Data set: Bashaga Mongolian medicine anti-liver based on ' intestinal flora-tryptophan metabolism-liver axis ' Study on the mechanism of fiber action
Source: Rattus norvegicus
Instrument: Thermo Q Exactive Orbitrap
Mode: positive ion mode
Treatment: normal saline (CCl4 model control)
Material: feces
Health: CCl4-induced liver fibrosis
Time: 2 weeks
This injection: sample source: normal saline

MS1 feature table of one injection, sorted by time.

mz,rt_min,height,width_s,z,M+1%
298.1402,2.56,3.8e5,19,-,-
312.1447,2.56,3.8e5,11,-,-
187.1444,2.56,3.8e5,8,-,-
316.1015,2.56,3.6e5,10,-,-
222.1126,2.56,3.4e5,13,-,-
230.2230,2.56,3.4e5,13,-,-
180.0658,2.56,3.3e5,30,-,-
111.0446,2.56,3.3e5,21,-,-
228.0869,2.56,3.3e5,23,-,-
232.1297,2.56,3.0e5,13,-,-
114.1282,2.56,3.0e5,15,-,-
328.1505,2.56,2.9e5,17,-,-
248.1325,2.56,2.6e5,15,-,-
179.1181,2.56,2.3e5,13,-,-
215.1394,2.59,1.8e6,13,-,-
240.1234,2.59,1.4e6,11,-,-
354.2028,2.59,1.4e6,8,-,-
225.1237,2.59,1.4e6,21,-,-
355.1870,2.59,1.1e6,8,-,-
310.1764,2.59,1.1e6,13,-,-
160.0972,2.59,1.1e6,6,-,-
241.1187,2.59,9.6e5,15,-,-
285.1560,2.59,9.4e5,11,-,-
148.0396,2.59,9.1e5,13,-,-
194.0816,2.59,9.0e5,11,-,-
142.0865,2.59,8.6e5,11,-,-
286.1401,2.59,8.4e5,15,-,-
156.0771,2.59,8.1e5,23,-,-
271.0750,2.59,7.9e5,8,-,-
211.1081,2.59,7.6e5,17,-,-
182.1292,2.59,7.6e5,8,-,-
253.1187,2.59,7.1e5,23,-,-
116.0711,2.59,7.0e5,36,-,-
210.0765,2.59,6.9e5,13,-,-
221.1288,2.59,6.8e5,15,-,-
199.1081,2.59,6.5e5,19,-,-
190.1440,2.59,6.5e5,8,-,-
342.1551,2.59,6.4e5,8,-,-
275.1243,2.59,6.3e5,11,-,-
264.1344,2.59,6.2e5,21,-,-
230.1026,2.59,6.0e5,13,-,-
318.1663,2.59,5.8e5,15,-,-
269.1139,2.59,5.8e5,13,-,-
287.1241,2.59,5.7e5,15,-,-
260.1497,2.59,5.5e5,11,-,-
253.0822,2.59,5.5e5,11,-,-
129.1390,2.59,5.5e5,8,-,-
216.1346,2.59,5.5e5,15,-,-
153.0661,2.59,5.3e5,6,-,-
214.1188,2.59,5.2e5,15,-,-
399.1766,2.59,5.2e5,13,-,-
301.1402,2.59,5.1e5,17,-,-
271.1295,2.59,5.1e5,17,-,-
309.1449,2.59,4.9e5,21,-,-
296.1609,2.59,4.8e5,15,-,-
294.1815,2.59,4.8e5,23,-,-
326.1712,2.59,4.6e5,23,-,-
207.1132,2.59,4.6e5,23,-,-
238.1078,2.59,4.5e5,21,-,-
339.1559,2.59,4.4e5,11,-,-
239.1029,2.59,4.4e5,11,-,-
272.1608,2.59,4.4e5,21,-,-
265.1186,2.59,4.3e5,17,-,-
270.1088,2.59,4.1e5,8,-,-
294.1456,2.59,4.1e5,13,-,-
256.0821,2.59,4.0e5,19,-,-
188.1285,2.59,4.0e5,19,-,-
330.1662,2.59,4.0e5,21,-,-
138.0916,2.59,3.9e5,11,-,-
313.1398,2.59,3.8e5,28,-,-
285.1084,2.59,3.6e5,13,-,-
168.1022,2.59,3.5e5,13,-,-
251.1029,2.59,3.5e5,23,-,-
254.1028,2.59,3.5e5,28,-,-
199.1444,2.59,3.4e5,21,-,-
329.1347,2.59,3.4e5,15,-,-
310.1401,2.59,3.3e5,17,-,-
193.0976,2.59,3.3e5,8,-,-
357.1660,2.59,3.2e5,19,-,-
343.1871,2.59,3.2e5,26,-,-
117.9600,2.59,3.2e5,70,-,-
213.0873,2.59,3.0e5,25,-,-
281.1135,2.59,3.0e5,13,-,-
338.1714,2.59,3.0e5,32,-,-
191.1183,2.59,3.0e5,30,-,-
216.0870,2.59,2.8e5,21,-,-
214.1078,2.59,2.8e5,23,-,-
198.1241,2.59,2.7e5,17,-,-
356.1819,2.59,2.3e5,17,-,-
343.1500,2.59,2.1e5,17,-,-
254.1390,2.63,2.0e6,11,-,-
217.1550,2.63,1.9e6,11,-,-
257.1576,2.63,1.8e6,8,2,32
228.1346,2.63,1.4e6,11,-,-
281.1500,2.63,1.4e6,19,-,-
251.1393,2.63,1.3e6,17,-,-
253.1549,2.63,1.0e6,17,-,-
190.1077,2.63,9.9e5,19,-,-
280.1659,2.63,9.9e5,15,-,-
234.1241,2.63,9.3e5,11,-,-
